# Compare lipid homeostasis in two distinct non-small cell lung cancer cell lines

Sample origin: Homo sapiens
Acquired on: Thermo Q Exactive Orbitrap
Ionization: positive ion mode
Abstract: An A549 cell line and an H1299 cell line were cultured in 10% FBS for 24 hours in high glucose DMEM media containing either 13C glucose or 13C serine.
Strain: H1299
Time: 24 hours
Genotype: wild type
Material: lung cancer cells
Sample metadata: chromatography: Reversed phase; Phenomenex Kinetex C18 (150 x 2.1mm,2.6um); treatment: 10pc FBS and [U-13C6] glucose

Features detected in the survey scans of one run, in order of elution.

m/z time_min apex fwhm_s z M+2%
688.500 8.24 1.3e6 6 1 21
484.379 8.26 6.4e5 10 1 9
464.314 8.26 3.6e5 6 1 -
358.277 8.27 1.5e6 9 1 4
523.361 8.27 1.1e6 6 - -
518.406 8.28 1.0e6 6 1 10
483.368 8.28 7.5e5 6 - -
730.568 8.28 3.2e5 6 1 10
305.248 8.29 3.6e5 7 1 -
482.324 8.33 5.6e5 5 1 7
556.340 8.33 3.0e5 6 1 23
452.395 8.34 1.1e6 5 1 5
675.261 8.36 8.4e5 5 1 6
684.396 8.36 4.3e5 18 1 8
656.809 8.36 4.3e5 4 2 -
686.541 8.38 4.6e5 6 1 12
427.389 8.40 8.6e5 6 1 4
278.245 8.40 6.2e5 5 1 -
440.323 8.41 3.0e5 6 1 -
439.318 8.42 5.8e5 5 - -
356.276 8.45 5.8e5 6 1 7
334.294 8.45 3.8e5 6 1 8
324.311 8.45 3.6e5 5 - -
344.328 8.45 3.6e5 5 - -
686.484 8.45 3.3e5 5 1 -
316.284 8.46 6.9e5 5 1 7
313.274 8.46 6.2e5 6 1 8
328.324 8.46 5.0e5 5 1 -
326.317 8.46 4.9e5 6 - -
368.317 8.46 4.2e5 5 1 -
353.266 8.46 4.0e5 5 1 9
346.335 8.46 3.4e5 5 1 -
527.381 8.47 1.5e6 6 1 30
315.253 8.47 4.4e5 5 1 -
366.310 8.47 4.1e5 6 - -
536.411 8.47 3.6e5 6 - -
538.418 8.47 3.0e5 6 - -
546.353 8.47 3.1e6 6 1 7
408.368 8.47 6.8e5 6 1 -
642.515 8.47 5.8e5 6 1 8
391.342 8.47 4.5e5 6 1 -
539.421 8.47 3.6e5 6 1 -
549.363 8.47 3.1e5 6 1 26
537.415 8.48 3.5e5 6 - -
457.329 8.52 1.4e6 5 1 3
399.326 8.52 3.4e5 6 1 -
417.336 8.53 2.1e6 5 1 3
435.347 8.53 4.3e5 5 1 -
354.337 8.54 5.1e5 6 1 -
336.326 8.54 3.5e5 5 1 -
504.306 8.58 1.2e6 6 1 8
598.489 8.58 7.0e5 5 1 6
485.334 8.58 3.8e5 5 1 -
526.288 8.59 3.2e5 6 1 -
445.120 8.61 7.4e5 6 1 16
347.316 8.62 5.4e5 5 1 6
364.342 8.63 3.6e5 5 1 -
353.266 8.64 2.8e6 6 1 4
313.274 8.64 2.6e6 6 1 4
331.284 8.64 2.6e6 6 1 4
356.276 8.64 2.0e6 6 1 7
334.294 8.64 2.0e6 5 1 7
316.284 8.64 1.7e6 5 1 6
344.328 8.64 1.5e6 5 - -
346.335 8.64 1.4e6 5 1 -
366.310 8.64 1.4e6 6 - -
368.317 8.64 1.3e6 6 1 -
326.317 8.64 1.2e6 5 - -
328.324 8.64 1.1e6 5 1 -
364.303 8.64 1.0e6 5 - -
342.321 8.64 1.0e6 5 - -
324.311 8.64 8.7e5 5 - -
348.341 8.64 8.5e5 5 1 28
370.323 8.64 7.2e5 5 1 26
345.331 8.64 7.0e5 5 - -
330.331 8.64 6.9e5 5 1 22
365.307 8.64 6.7e5 5 - -
343.325 8.64 6.5e5 5 - -
367.313 8.64 6.2e5 5 - -
327.321 8.64 5.4e5 5 - -
362.296 8.64 5.4e5 5 - -
340.315 8.64 5.2e5 5 - -
325.314 8.64 5.2e5 5 - -
341.318 8.64 4.5e5 5 - -
322.304 8.64 4.4e5 5 - -
323.307 8.64 4.1e5 5 - -
285.221 8.65 1.0e6 5 1 -
363.300 8.65 4.1e5 6 - -
553.397 8.68 3.9e5 6 1 -
550.387 8.68 7.1e5 6 1 -
554.463 8.69 1.0e6 5 1 5
320.170 8.69 1.0e6 298 - -
436.355 8.69 7.9e5 6 1 -
555.404 8.69 3.1e5 6 - -
282.279 8.71 2.0e6 5 1 2
304.261 8.71 3.2e5 6 1 -
382.292 8.75 4.9e5 6 1 17
392.191 8.75 4.2e5 297 - -
360.310 8.75 5.8e5 6 1 19
357.300 8.75 3.6e5 6 1 13
